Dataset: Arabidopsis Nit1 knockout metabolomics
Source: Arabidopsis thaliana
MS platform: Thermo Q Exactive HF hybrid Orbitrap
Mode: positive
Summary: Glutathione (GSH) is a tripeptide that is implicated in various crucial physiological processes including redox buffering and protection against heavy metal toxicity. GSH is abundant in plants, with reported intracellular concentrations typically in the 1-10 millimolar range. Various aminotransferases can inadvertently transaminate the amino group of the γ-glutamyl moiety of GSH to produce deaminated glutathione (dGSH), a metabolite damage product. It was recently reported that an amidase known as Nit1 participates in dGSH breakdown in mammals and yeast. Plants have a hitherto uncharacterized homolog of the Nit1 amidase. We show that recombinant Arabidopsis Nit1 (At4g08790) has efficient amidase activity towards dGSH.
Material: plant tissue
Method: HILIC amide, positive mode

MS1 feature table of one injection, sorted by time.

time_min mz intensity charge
9.29 307.0963 3.7e6 -
9.29 364.1177 3.2e6 1
9.29 199.1889 1.2e6 -
9.29 470.1448 8.3e5 -
9.30 295.0600 2.3e6 -
9.31 165.0738 4.1e6 -
9.31 74.0602 2.8e6 -
9.31 347.1405 2.1e6 -
9.31 74.0239 2.0e6 -
9.31 156.0694 1.2e6 -
9.31 156.0709 1.1e6 -
9.31 166.6717 8.7e5 -
9.31 161.5360 8.5e5 -
9.32 205.0823 5.7e6 1
9.32 156.0838 1.1e6 -
9.32 236.0743 8.3e5 -
9.32 165.0710 1.2e6 -
9.34 111.0555 1.2e6 -
9.35 164.0870 1.1e6 -
9.35 178.0589 8.5e5 -
9.36 170.0926 5.0e6 -
9.36 309.1297 3.8e6 1
9.36 157.0745 1.9e6 -
9.36 259.1292 8.2e5 -
9.37 277.1511 3.9e6 -
9.37 343.1240 2.5e6 -
9.38 248.1973 1.3e6 -
9.38 307.1981 1.1e6 -
9.38 89.1075 1.7e6 -
9.39 60.0561 9.4e5 -
9.40 70.0655 4.6e6 -
9.40 175.7578 3.7e6 -
9.40 174.4839 3.7e6 -
9.40 177.9849 3.5e6 -
9.40 172.3214 3.4e6 -
9.40 697.4550 2.6e6 1
9.40 87.3058 1.9e6 -
9.40 87.3075 1.1e6 -
9.40 621.3198 9.5e5 -
9.40 70.0643 9.3e5 -
